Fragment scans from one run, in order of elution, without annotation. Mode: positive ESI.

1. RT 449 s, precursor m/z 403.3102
89.0561 3
93.0665 3
103.0395 5
119.0672 3
120.0790 11
137.0575 3
142.1262 3
153.1643 3
154.1228 4
163.1480 5
166.0871 8
176.1564 3
178.1144 4
197.0774 2
283.2615 100
284.2350 3
284.2644 12
401.3466 3

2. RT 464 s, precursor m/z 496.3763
123.1154 1
133.0872 2
137.0883 1
154.1122 1
166.0864 1
196.1300 2
197.1377 1
203.1490 1
265.2124 1
283.2639 1
298.2516 1
351.2457 2
406.3752 1
445.2082 1
494.3069 1
494.4069 3
494.5655 35
496.3761 100

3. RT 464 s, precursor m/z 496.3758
97.1016 1
135.0808 1
154.1192 3
171.1410 1
177.1158 2
214.1451 1
215.1370 1
218.1897 1
221.1313 1
229.1905 1
255.2406 1
298.1833 1
379.2843 1
493.3661 1
494.3868 2
494.4506 1
494.5658 38
496.3755 100

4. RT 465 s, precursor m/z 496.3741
81.0671 3
117.0901 3
154.1219 5
155.0743 3
171.1406 5
177.1678 3
194.1209 3
227.1972 11
260.8102 3
321.3254 3
357.2783 3
441.3770 3
477.3862 5
493.3761 3
494.2254 4
494.3993 6
494.5655 92
496.3760 100

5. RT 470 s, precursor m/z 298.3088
95.1114 5
98.0973 6
135.0768 7
157.1268 6
163.1472 5
201.1095 5
210.1386 5
229.2162 5
250.9923 5
256.2652 41
257.2389 4
264.2329 6
279.2366 7
280.2359 4
281.1120 6
296.2885 5
298.3115 100

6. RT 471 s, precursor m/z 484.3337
81.0689 8
89.0585 5
95.0834 4
97.0997 3
111.1195 4
115.1088 3
123.1162 3
133.0861 5
154.1225 4
185.1299 7
188.1072 6
227.2029 3
267.2675 15
311.2935 100
312.2992 23
313.2950 3
482.4041 3
482.5551 3

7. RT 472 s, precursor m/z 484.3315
85.0986 3
89.0585 6
95.0856 3
99.1150 2
133.0869 6
144.0759 4
154.1221 4
166.0909 5
173.1514 2
177.1100 3
188.1019 4
210.1194 3
221.1333 2
267.2667 8
311.2935 100
312.2975 16
313.2983 3
351.2014 2

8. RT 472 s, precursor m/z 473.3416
80.0547 2
87.0449 4
89.0593 22
97.1001 2
124.0795 2
131.0672 2
133.0853 25
134.0883 3
154.1227 3
155.0978 3
177.1100 14
221.1358 3
267.2689 2
311.2926 100
312.2977 27

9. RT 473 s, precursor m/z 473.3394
81.0704 2
87.0440 2
89.0587 19
117.0911 4
133.0851 19
154.1212 4
155.0977 2
177.1106 8
221.1371 4
265.1672 2
267.2685 3
311.2935 100
312.2967 17
397.2480 2

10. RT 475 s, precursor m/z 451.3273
81.0732 4
85.1023 3
87.0458 3
89.0594 19
124.0802 4
133.0850 34
134.0949 4
154.0984 4
169.2038 3
171.1415 3
174.0718 3
177.1100 18
208.1284 4
221.1435 6
239.1558 9
311.2943 100
312.2934 24
313.3038 5

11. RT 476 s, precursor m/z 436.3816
95.0846 2
98.9852 8
117.0008 3
151.0987 2
154.1210 100
155.1257 12
172.1369 4
311.2891 3
419.3777 4
433.7593 2
434.7532 2
436.3797 26

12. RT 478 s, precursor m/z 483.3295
87.0454 3
109.0995 3
145.1020 4
157.1207 3
175.1516 4
227.2020 3
249.1855 4
279.2299 3
311.2899 3
313.2717 8
318.0551 3
463.3823 3
467.8076 4
480.5512 19
481.3451 3
481.3968 3
481.5551 5
483.3328 100

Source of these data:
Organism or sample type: Homo sapiens
Acquired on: maXis
Study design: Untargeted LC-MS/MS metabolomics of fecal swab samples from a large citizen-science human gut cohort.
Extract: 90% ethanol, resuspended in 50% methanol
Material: feces
Clinical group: unhealthy (not otherwise specified)
Project: AmericanGut3K dataset
Tags: Fecal
